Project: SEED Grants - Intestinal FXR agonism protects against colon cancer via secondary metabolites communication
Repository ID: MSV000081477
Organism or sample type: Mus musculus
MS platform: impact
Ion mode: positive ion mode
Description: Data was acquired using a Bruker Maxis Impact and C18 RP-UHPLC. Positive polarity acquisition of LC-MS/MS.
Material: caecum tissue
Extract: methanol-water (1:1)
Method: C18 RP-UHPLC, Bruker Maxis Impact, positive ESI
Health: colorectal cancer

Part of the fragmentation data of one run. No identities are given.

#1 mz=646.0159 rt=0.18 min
Product m/z  INTENSITY (%)
644.0076  100
372.9250  8
359.2572  7
374.9366  6
456.9935  6
432.8432  6
493.3111  6
538.8600  5
519.8517  5

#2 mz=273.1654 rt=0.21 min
Product m/z  INTENSITY (%)
226.1190  100
110.0709  33
273.1635  16
227.1218  11
211.1074  11
164.9579  10
111.0725  10
198.1078  9
208.1091  8
257.9290  8
195.1453  8
156.0774  7
155.0638  7
246.9444  7
109.0627  7
136.0873  7
167.0813  7
137.0664  7
140.9251  7
185.0574  6
216.0780  6
170.9568  6

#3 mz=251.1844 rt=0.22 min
Product m/z  INTENSITY (%)
194.9481  100
158.9275  51
176.9389  45
140.9131  28
234.9605  15
178.9714  15
232.9285  13
84.9582  12
186.9199  11
203.0690  11
222.9461  10
130.9327  9
221.0826  8
214.9204  7
114.0582  7
215.9230  6
146.9971  6
175.0438  6
222.9909  5
170.9463  5
159.9351  5
182.0283  5

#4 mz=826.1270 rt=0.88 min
Product m/z  INTENSITY (%)
622.0280  100
188.0698  27
623.0335  15
205.0940  10
146.0580  8
227.0759  4
644.0029  4
413.2610  3
595.6331  3
693.3469  3
645.9845  3
443.0219  3
674.0351  3
621.0229  3
321.1352  3
293.0075  3
627.9610  3

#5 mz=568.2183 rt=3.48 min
Product m/z  INTENSITY (%)
197.1184  100
196.1116  11
198.1191  11
343.8154  6
300.8748  5
224.9553  5
287.1214  5
195.0982  5
438.1754  5
149.0273  4
293.0764  4
503.1650  4
226.0291  4
306.9737  4
416.1719  4
312.1093  4
450.0145  4
406.0331  4
285.0613  4

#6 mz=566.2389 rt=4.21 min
Product m/z  INTENSITY (%)
211.1323  100
212.1353  24
277.0713  13
195.1049  9
210.1252  7
306.1071  6
197.1187  5
251.1195  4
110.0722  4
440.2982  4
382.1365  4
218.9515  4
265.1888  4
271.1225  4
276.0777  4
513.1986  4
207.7884  4
551.1865  3
442.3034  3
278.0724  3
429.6675  3
407.0476  3

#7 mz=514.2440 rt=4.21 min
Product m/z  INTENSITY (%)
211.1337  100
197.1154  20
210.1259  15
212.1357  11
482.2162  3
251.0794  3
481.2001  3
514.2468  3
372.1703  3
181.0507  3
171.0608  3
211.2647  2
298.2045  2
112.9718  2
206.9962  2
356.0258  2
360.9872  2
329.8206  2
399.1254  2
409.2158  2
195.1028  2
224.1254  2

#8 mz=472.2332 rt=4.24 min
Product m/z  INTENSITY (%)
183.1022  100
182.0941  11
184.1037  11
166.0723  2
181.0854  1

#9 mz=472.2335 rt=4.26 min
Product m/z  INTENSITY (%)
183.1019  100
184.1067  15
182.0956  11
181.0860  2
166.0798  1

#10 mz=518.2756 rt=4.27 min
Product m/z  INTENSITY (%)
211.1327  100
212.1363  25
210.1295  18
197.1179  17
518.2679  5
505.3074  4
370.9032  3
183.0790  3
202.1436  3
140.0654  3
413.2238  3
258.9810  3
239.1850  3
410.8806  3
413.1894  3
195.0929  3
263.0610  3
457.1320  3
356.8924  3
209.1187  2
373.7906  2
172.0978  2

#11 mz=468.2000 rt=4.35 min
Product m/z  INTENSITY (%)
183.1018  100
184.1099  13
182.0938  12
337.2568  8
430.3016  8
153.1001  7
296.9474  7
319.2480  7
120.0765  7
211.8505  7
244.1379  7
338.1213  7
177.1249  6
213.1271  6
390.6859  6
251.1758  6
332.8795  6
211.1480  6
354.1993  5
233.0596  5
288.8386  5
337.1955  5

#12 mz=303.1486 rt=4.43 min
Product m/z  INTENSITY (%)
197.1179  100
211.1339  57
212.1368  13
195.1103  10
119.0718  9
185.1175  6
183.1031  6
157.0502  5
198.1386  5
210.1246  5
222.1336  5
198.1133  5
105.0660  5
239.1816  4
197.1608  4
213.1147  4
239.0322  4
107.0482  4
286.1479  4

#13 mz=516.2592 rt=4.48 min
Product m/z  INTENSITY (%)
211.1328  100
197.1191  17
210.1279  17
212.1344  15
211.0987  7
196.1071  5
241.0212  5
209.1222  4
175.0348  3
328.8777  3
415.0866  3
394.1660  3
338.0116  3
430.8963  3
315.0989  3
194.9248  3
234.0136  3
237.0236  3
213.1415  3
314.2036  3
443.0644  3
335.0469  3

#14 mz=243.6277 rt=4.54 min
Product m/z  INTENSITY (%)
183.1016  100
197.1176  99
172.0387  26
182.0938  20
196.1086  20
198.1187  19
184.1056  18
200.1058  14
181.0876  11
144.0434  10
116.0460  8
99.0624  6
155.0711  6
173.0420  6
130.0655  5
174.0533  5
116.0643  5
91.0498  5
154.0919  5
78.0429  5
92.0534  5
128.0514  4

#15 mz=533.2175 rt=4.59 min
Product m/z  INTENSITY (%)
142.9383  100
413.2671  24
533.2203  21
160.9488  11
356.2695  11
415.2691  7
414.2697  6
233.1503  6
355.2677  6
390.1600  5
483.9705  5
101.0579  5
215.1766  4
225.1062  4
249.9635  4
227.0822  4
469.0380  4
292.9603  4
326.1194  4
212.1360  4
239.0895  4
368.9290  4

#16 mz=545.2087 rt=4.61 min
Product m/z  INTENSITY (%)
527.2001  100
411.2216  93
429.2314  69
545.2068  59
447.2411  53
528.1993  34
509.1869  32
465.2548  24
393.2092  20
430.2343  20
510.1876  20
529.2051  19
412.2251  17
491.1802  17
448.2482  12
409.1831  9
466.2471  9
355.2594  8
407.1584  7
410.1936  7
197.1143  6
335.1466  5

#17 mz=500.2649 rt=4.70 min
Product m/z  INTENSITY (%)
211.1332  100
197.1176  37
500.2647  20
212.1368  16
210.1273  9
198.1209  5
196.1116  4
485.2407  1
213.1404  1

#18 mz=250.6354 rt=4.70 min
Product m/z  INTENSITY (%)
197.1179  100
198.1227  16
196.1136  15
211.1358  9
183.1015  7
212.1351  6
155.0837  6
140.9191  5
182.0804  5
141.0747  5
214.8737  5
219.0324  5
196.0780  5
198.9301  5
166.0762  5
214.1203  4
168.0516  4
162.0898  4
236.1245  4
135.0633  4
197.1586  4
178.0806  4

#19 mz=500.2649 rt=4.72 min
Product m/z  INTENSITY (%)
211.1335  100
197.1178  59
211.0974  19
212.1372  17
500.2645  16
210.1285  14
196.1123  6
212.1016  4
198.1205  4
210.0915  2
485.2360  1
183.1028  1
487.2688  1

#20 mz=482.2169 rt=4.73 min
Product m/z  INTENSITY (%)
197.1176  100
198.1211  17
196.1108  13
357.1526  5
229.1020  4
182.0953  4
263.1277  3
337.2066  3
278.1423  3
147.0954  3
109.0638  2
159.0616  2
323.0894  2
357.2576  2
183.1455  2
413.9919  2
313.2817  2
390.8129  2
357.2191  2
111.0696  2
271.1225  2
359.1789  2

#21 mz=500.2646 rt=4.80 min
Product m/z  INTENSITY (%)
211.1331  100
197.1177  19
212.1369  14
210.1273  10
500.2649  7
196.1111  5
198.1207  3

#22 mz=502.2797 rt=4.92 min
Product m/z  INTENSITY (%)
211.1323  100
197.1173  88
502.2848  68
211.0988  29
196.1134  19
161.1306  11
198.1238  10
199.1213  10
210.1254  9
179.0886  8
168.9733  8
210.0943  8
203.0215  8
211.9507  8
487.2479  7
403.8178  7
232.0559  7
258.9128  7
413.1527  7
240.1342  6
290.9858  6
450.4054  6

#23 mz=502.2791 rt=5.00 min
Product m/z  INTENSITY (%)
211.1335  100
197.1173  30
212.1361  26
500.2676  10
210.1284  6
213.1449  4
198.1164  4
502.2716  3
196.1074  2
199.1239  2
245.1257  2
252.9033  2
105.0691  2
188.8694  2
108.0520  1
211.1868  1
159.1219  1
155.0844  1
209.1264  1
304.7583  1
407.1396  1
161.1307  1

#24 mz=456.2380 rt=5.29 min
Product m/z  INTENSITY (%)
183.1019  100
184.1053  13
182.0952  10
185.1085  1
181.0844  1
159.0661  1

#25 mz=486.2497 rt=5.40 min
Product m/z  INTENSITY (%)
213.1127  100
214.1165  19
274.1422  12
212.1052  8
198.0918  7
146.0592  6
164.0712  5
256.1320  4
486.2478  3
197.0841  3
185.1163  3
159.0676  2
215.1194  2
199.0967  2
213.1627  1
230.1497  1
83.0851  1
275.1537  1
449.2603  1
177.0849  1
135.1129  1
200.1081  1

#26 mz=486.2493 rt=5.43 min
Product m/z  INTENSITY (%)
213.1133  100
214.1155  22
146.0594  16
212.1054  14
274.1443  11
198.0913  10
185.1175  7
199.0947  6
109.0984  5
196.1086  4
159.0602  3
219.1377  3
412.2703  3
253.0089  3
291.0462  3
228.8816  3
256.1220  3
465.2515  3
167.0743  3
295.9802  3
122.0675  3
120.0787  3

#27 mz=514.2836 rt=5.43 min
Product m/z  INTENSITY (%)
211.1333  100
197.1202  14
212.1373  10
514.2765  8
210.1318  5
198.1214  4
386.0264  4
303.0329  4
466.8826  3
345.2422  3
225.1194  3
419.9832  3
312.2177  3
196.1079  3
227.1593  3
301.1684  3
427.1301  3
242.8995  3
480.9318  3
427.9500  3
491.8839  3

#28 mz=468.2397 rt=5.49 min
Product m/z  INTENSITY (%)
197.1185  100
196.1124  21
198.1220  13
218.0347  6
361.0252  5
177.0457  5
135.1130  5
197.9331  5
177.9694  4
337.1020  4
208.1088  4
355.1504  4
269.0553  4
109.0655  4
379.2451  4
174.9644  4
331.9192  4
395.1418  4
155.0831  4
252.8521  4
313.9358  4
332.0652  4

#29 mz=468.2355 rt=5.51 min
Product m/z  INTENSITY (%)
197.1161  100
198.1203  28
183.1024  13
196.1084  12
123.0831  6
431.2563  6
419.2380  6
184.1035  6
260.8507  6
185.1341  6
181.0860  6
282.8535  6
195.1056  6
278.8624  6
406.8894  5
278.9287  5
224.0655  5
123.0689  5
216.9162  5
264.7919  5
311.1834  5
288.9186  4

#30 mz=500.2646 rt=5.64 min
Product m/z  INTENSITY (%)
227.1275  100
212.1046  32
500.2632  25
228.1317  18
226.1224  13
175.1467  8
185.1320  8
274.1428  6
213.1094  6
146.0586  5
187.1488  5
211.0994  4
173.1314  4
267.2133  4
107.0848  4
233.1532  4
199.1458  3
231.1334  3
337.2076  3
161.1263  3
259.1639  2
131.0867  2

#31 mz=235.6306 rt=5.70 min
Product m/z  INTENSITY (%)
183.1027  100
197.1172  35
184.1085  24
181.0873  12
163.0605  11
166.0748  11
182.0937  10
198.1235  8
164.0661  6
169.0898  6
218.0827  4
162.0562  4
118.0473  4
116.9514  3
106.0657  3
145.0535  3
149.0620  3
144.0812  3
128.0523  3
118.0342  3
167.0902  3
177.0732  3

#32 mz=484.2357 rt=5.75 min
Product m/z  INTENSITY (%)
211.0981  100
183.1013  13
210.0917  13
197.1183  8
212.1038  7
324.0087  4
125.0678  3
196.1128  3
97.0457  3
298.7803  3
194.9111  3
317.8427  3
329.9503  3
467.2519  3
383.1781  2
115.9591  2
184.0880  2
196.9571  2
419.1962  2
351.9205  2
182.0941  2
356.2415  2

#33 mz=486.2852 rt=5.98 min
Product m/z  INTENSITY (%)
197.1174  100
211.1329  42
486.2865  34
196.1097  22
198.1224  9
210.1266  9
212.1344  8
449.2516  5
431.2566  4
292.9464  3
302.1230  3
360.2049  2
156.0204  2
204.9300  2
395.2170  2
282.9218  2
357.2003  2
429.2103  2
450.2517  2
221.1190  2
483.1785  2
356.9183  2

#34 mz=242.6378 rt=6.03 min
Product m/z  INTENSITY (%)
197.1183  100
198.1220  35
196.1147  20
211.1408  12
168.0917  10
182.0948  9
195.0994  9
163.0593  8
183.0943  7
154.0637  6
226.0947  6
190.0812  6
116.0530  6
200.1360  5
156.0468  5
226.9416  5
104.9077  5
146.0372  4
157.0474  4
102.9554  4
199.0698  4
176.1132  4

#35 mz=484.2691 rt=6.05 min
Product m/z  INTENSITY (%)
197.1175  100
211.1332  88
484.2690  52
212.1376  14
198.1214  14
196.1113  13
210.1268  9
469.2441  4
470.2460  2
466.2587  1

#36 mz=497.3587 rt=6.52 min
Product m/z  INTENSITY (%)
184.0725  100
104.1061  21
497.3555  15
124.9995  10
478.3234  6
258.1039  5
134.9992  4
331.2175  4
98.9860  4
105.1124  4
185.0933  4
126.0016  3
428.8559  3
370.0466  3
146.9969  3
191.1110  3
337.1952  3
185.0770  3
166.0667  3
354.9529  3
305.8995  3
308.8843  3

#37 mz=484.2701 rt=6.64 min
Product m/z  INTENSITY (%)
197.1176  100
198.1223  13
196.1118  11
183.1013  4
211.1294  1
181.0913  1

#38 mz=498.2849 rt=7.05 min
Product m/z  INTENSITY (%)
211.1334  100
197.1177  46
498.2854  31
212.1366  16
198.1213  7
210.1273  6
196.1111  4
483.2621  2
225.1500  1
213.1409  1

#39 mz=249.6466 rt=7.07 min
Product m/z  INTENSITY (%)
197.1181  100
196.1104  18
211.1330  12
198.1208  11
182.0929  6
176.0702  6
177.0784  5
146.0599  4
210.1270  3
170.1019  3
155.0849  3
185.1111  3
181.0892  3
178.0855  3
214.1220  2
131.0476  2
183.8156  2
171.0840  2
183.1025  2
118.0409  2
212.1352  2
109.1028  2

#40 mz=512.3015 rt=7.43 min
Product m/z  INTENSITY (%)
211.1339  100
197.1188  32
512.3026  20
212.1376  18
210.1273  14
196.1114  6
239.1620  4
497.2801  3
366.8249  3
381.8032  3
185.1189  3
268.0925  3
133.1046  2
221.9950  2
470.2825  2
413.8988  2
131.0728  2
407.7175  2
341.3098  2
198.1255  2
242.8371  2
403.7858  2

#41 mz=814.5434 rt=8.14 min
Product m/z  INTENSITY (%)
554.5151  100
555.5148  54
184.0712  33
185.0775  13
282.2803  12
537.5062  12
405.7744  8
669.0456  7
552.5341  7
492.6513  7
274.8565  7
413.0096  7
720.0286  7
321.0200  6
608.5831  6
265.2460  6
161.0273  6

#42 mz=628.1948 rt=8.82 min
Product m/z  INTENSITY (%)
355.0689  100
223.0628  75
299.0610  64
285.0083  44
356.0754  40
359.0295  27
300.0656  20
371.1049  19
224.0620  17
357.0698  17
287.0078  12
360.0338  12
207.0309  12
283.0353  12
281.0490  11
266.9978  11
301.0557  11
342.0145  11
303.0289  11
225.0452  10
341.0200  10
226.0441  10

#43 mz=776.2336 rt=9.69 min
Product m/z  INTENSITY (%)
355.0686  100
299.0593  69
371.1049  51
359.0298  46
223.0638  42
356.0715  36
429.0841  28
167.0561  26
225.0446  22
357.0655  21
341.0196  21
360.0294  20
297.0807  17
285.0091  17
373.0837  15
303.0228  12
300.0641  12
361.0284  12
372.0998  12
342.0181  10
301.0591  10
281.0533  10

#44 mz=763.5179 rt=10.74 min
Product m/z  INTENSITY (%)
101.0719  100
196.8656  12
102.0757  11
548.6052  9
256.8219  7
664.3124  7
488.1224  6
208.9177  6
430.6976  5
204.9869  5
377.1765  5
495.2501  5
494.6524  5
541.0405  5
303.9243  4
174.0277  4

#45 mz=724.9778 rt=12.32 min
Product m/z  INTENSITY (%)
701.9611  100
703.9578  31
683.9531  19
711.9558  13
685.9532  12
681.9513  10
702.9682  9
582.0189  7
724.9879  6
713.9537  4
637.9474  4
663.9461  3
602.0273  3
712.9551  3
686.9556  2
682.9645  2
583.0158  2
250.9390  2
599.9314  2
602.0861  2
704.9632  2
601.9453  2

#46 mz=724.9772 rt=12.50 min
Product m/z  INTENSITY (%)
701.9612  100
703.9575  38
683.9479  21
702.9583  16
711.9586  13
582.0142  11
602.0181  10
713.9541  8
681.9523  8
704.9728  6
637.9647  5
685.9939  5
549.6887  5
665.9566  5
685.9354  5
560.9907  5
582.0623  4
603.0165  4
642.2578  4
684.9771  4
544.5779  4
586.5968  4
